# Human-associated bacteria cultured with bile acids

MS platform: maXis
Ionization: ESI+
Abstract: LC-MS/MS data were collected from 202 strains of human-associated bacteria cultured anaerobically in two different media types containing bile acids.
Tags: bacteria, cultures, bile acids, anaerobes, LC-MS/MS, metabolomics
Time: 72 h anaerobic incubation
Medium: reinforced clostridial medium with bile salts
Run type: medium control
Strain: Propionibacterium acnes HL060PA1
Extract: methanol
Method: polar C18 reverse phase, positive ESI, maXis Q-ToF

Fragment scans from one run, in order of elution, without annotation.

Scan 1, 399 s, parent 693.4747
195.0043;6
200.9497;11
217.9514;7
218.9181;5
226.9500;27
295.8667;10
353.2601;5
446.0173;6
620.7169;5
693.4749;100

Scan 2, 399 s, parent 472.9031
142.9391;7
158.9714;9
184.8949;7
200.8794;9
200.9524;100
240.2324;7
267.0840;7
299.3669;11
307.1224;7
380.9219;9

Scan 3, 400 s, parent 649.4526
158.9675;16
224.1425;10
231.0473;11
242.9449;21
255.2128;12
343.2231;11
377.2422;14
596.2800;14
616.8586;11
649.4496;100

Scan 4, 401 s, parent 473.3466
198.9742;3
200.9523;58
226.9445;3
284.8444;4
361.2435;7
393.6929;3
417.2410;8
471.2918;6
471.3848;5
473.3446;100

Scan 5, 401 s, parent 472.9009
109.1038;14
134.0279;23
184.8886;23
191.0246;14
195.0031;16
200.9525;100
410.1905;24
470.3211;15
471.3318;14
471.3546;14

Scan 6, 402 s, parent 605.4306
128.9543;24
158.9629;11
200.9517;100
226.9500;22
233.1252;13
287.8382;10
302.8735;13
390.9062;13
589.4329;13
603.4052;14

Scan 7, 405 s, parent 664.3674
90.9771;14
158.9591;12
184.8884;13
200.9487;17
226.9517;27
252.8774;33
346.7849;15
546.2963;15
608.2896;18
664.3669;100

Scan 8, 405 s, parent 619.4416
351.9672;16
352.9534;19
393.9702;20
455.9815;20
475.9934;24
477.9915;49
540.0059;100
541.0044;24
558.0171;41
619.4366;42

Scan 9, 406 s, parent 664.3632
207.9633;11
226.9490;17
252.8709;13
253.8783;9
320.8585;22
373.0193;9
388.8487;15
546.3098;17
661.9190;9
664.3608;100

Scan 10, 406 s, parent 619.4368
331.9518;17
393.9720;24
413.9740;17
415.9757;11
455.9875;23
477.9851;24
540.0066;100
541.0114;17
558.0197;24
619.4393;28

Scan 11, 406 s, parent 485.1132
195.0590;11
199.0971;9
228.2291;13
229.2344;12
257.2607;13
283.2615;11
291.2347;11
312.3036;10
437.1913;11
485.1115;100

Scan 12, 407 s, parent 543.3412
90.9758;15
200.9511;100
256.2655;44
311.2941;32
407.2416;89
408.2464;32
476.3053;35
540.5323;14
541.5529;18
543.3363;39

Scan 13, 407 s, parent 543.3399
200.9525;67
252.8801;12
294.8695;9
311.2939;26
320.8675;13
407.2401;100
408.2459;53
476.2960;22
540.5384;9
543.3374;23

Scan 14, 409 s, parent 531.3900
90.9791;30
158.9634;16
172.9552;7
184.9741;7
200.9503;8
283.2609;43
284.2637;13
397.1711;6
529.5242;8
531.3864;100

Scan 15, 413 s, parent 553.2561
119.0835;3
184.8904;3
216.9188;2
226.9515;5
407.2392;2
419.1855;8
462.2048;2
550.6218;8
551.6336;4
553.2541;100

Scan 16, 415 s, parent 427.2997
90.9784;76
158.9635;100
184.8963;8
194.0624;12
226.9500;28
315.1166;16
357.1493;26
411.2429;8
425.2860;14
427.3006;86

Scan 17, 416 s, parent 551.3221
90.9783;12
95.0920;19
146.0513;16
226.9274;13
226.9627;14
303.9917;12
308.2100;14
470.0094;13
484.3797;13
551.3188;100

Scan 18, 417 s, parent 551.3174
161.1410;7
210.1762;7
225.0793;8
268.2962;7
437.2552;15
495.2606;8
496.2667;8
505.1304;8
549.2969;9
551.3195;100

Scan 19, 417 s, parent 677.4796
158.9625;11
174.9513;5
184.8888;5
200.9525;100
226.9518;14
336.9257;22
472.8966;4
499.1618;4
675.4264;5
677.4788;14

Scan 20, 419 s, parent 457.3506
184.8891;27
185.8883;16
186.8889;5
202.8970;5
252.8740;18
253.8779;6
417.2162;5
431.1936;6
455.2839;7
457.3480;100

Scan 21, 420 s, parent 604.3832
90.9775;3
128.9537;3
158.9611;2
200.9516;24
226.9510;3
336.9264;3
548.3282;9
549.3286;6
602.3691;10
604.3819;100

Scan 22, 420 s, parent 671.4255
128.9542;25
200.9521;29
226.9496;13
336.9252;12
360.2143;92
361.2159;14
407.2419;55
408.2466;22
604.3751;10
671.4276;100

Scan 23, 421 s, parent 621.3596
200.9489;4
226.9508;5
393.9701;3
475.9893;5
477.9889;7
521.3113;9
540.0063;22
541.0197;4
558.0230;4
621.3615;100

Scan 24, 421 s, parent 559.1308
90.9779;12
97.0742;4
158.9642;4
194.0861;5
200.9482;4
216.9345;6
226.9525;6
556.2999;4
557.4451;5
559.1309;100

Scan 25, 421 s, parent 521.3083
184.8876;9
252.8740;7
281.0569;7
320.8701;6
343.0011;7
455.2324;8
465.2442;36
466.2369;9
519.3901;8
521.3081;100

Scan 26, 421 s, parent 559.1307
90.9797;6
158.9653;9
218.9198;6
226.9526;6
283.2544;5
301.2117;7
357.0634;7
357.1433;5
556.5399;4
559.1300;100
